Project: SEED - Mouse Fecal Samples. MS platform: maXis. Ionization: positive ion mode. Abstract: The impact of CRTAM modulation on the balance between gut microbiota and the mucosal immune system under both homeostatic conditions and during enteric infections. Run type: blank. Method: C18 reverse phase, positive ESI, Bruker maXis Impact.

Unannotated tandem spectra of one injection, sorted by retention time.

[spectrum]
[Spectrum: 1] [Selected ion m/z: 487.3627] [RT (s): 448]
                m/z  relative abundance
           128.9536                   5
           263.0550                  10
           319.1076                  15
           375.1695                  26
           376.1731                   6
           431.2336                   5
           487.3610                 100

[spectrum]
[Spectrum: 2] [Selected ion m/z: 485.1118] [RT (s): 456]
                m/z  relative abundance
           128.9532                   5
           217.0956                   6
           219.1113                   9
           245.1288                  10
           260.1491                   6
           319.1067                  12
           375.1740                  19
           376.1760                   5
           485.1126                 100

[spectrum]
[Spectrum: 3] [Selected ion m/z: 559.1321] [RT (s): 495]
                m/z  relative abundance
           128.9515                   2
           301.0641                   2
           559.1304                 100

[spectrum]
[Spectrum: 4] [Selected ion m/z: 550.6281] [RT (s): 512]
                m/z  relative abundance
           226.9507                   4
           298.3400                   5
           550.6284                 100

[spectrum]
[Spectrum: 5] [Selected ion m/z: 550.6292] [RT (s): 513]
                m/z  relative abundance
           242.8456                   7
           354.0734                   3
           550.6301                 100

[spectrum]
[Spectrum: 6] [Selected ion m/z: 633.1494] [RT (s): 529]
                m/z  relative abundance
           207.0282                   2
           225.0630                   3
           226.9526                   2
           281.0514                   2
           285.0073                   2
           299.0649                   2
           311.3040                   2
           329.2426                   3
           355.0653                   3
           356.0692                   2
           357.0693                   6
           358.0594                   2
           361.0317                   2
           633.1496                 100

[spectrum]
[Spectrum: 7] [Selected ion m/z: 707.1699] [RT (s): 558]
                m/z  relative abundance
            90.9761                   4
           200.9524                   5
           216.9218                   3
           226.9514                   6
           705.4595                   4
           705.5085                   4
           707.1705                 100

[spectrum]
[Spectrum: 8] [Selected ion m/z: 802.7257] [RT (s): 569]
                m/z  relative abundance
           200.9523                   4
           216.9212                   6
           226.9512                   7
           264.9295                   4
           306.2805                   3
           800.5381                   7
           802.7287                 100

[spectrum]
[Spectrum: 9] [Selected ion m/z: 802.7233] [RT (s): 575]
                m/z  relative abundance
           158.9650                   4
           200.9525                   7
           216.9202                   5
           226.9534                  11
           336.9207                   4
           560.5027                   4
           561.5077                   5
           802.7267                 100

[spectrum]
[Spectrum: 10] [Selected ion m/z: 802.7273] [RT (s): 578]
                m/z  relative abundance
           200.9548                   2
           216.9239                   4
           226.9500                  11
           560.5089                   4
           561.5100                   3
           802.7280                 100

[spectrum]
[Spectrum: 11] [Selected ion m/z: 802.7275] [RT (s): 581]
                m/z  relative abundance
           158.9649                   3
           184.0786                   2
           184.8902                   2
           200.9538                   6
           216.9247                   3
           226.9521                  12
           252.8740                   2
           336.9307                   2
           560.5018                   6
           802.7280                 100

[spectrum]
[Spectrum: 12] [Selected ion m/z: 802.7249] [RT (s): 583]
                m/z  relative abundance
           200.9494                   5
           216.9173                   5
           226.9505                  11
           264.9258                   3
           560.5028                   6
           802.7260                 100
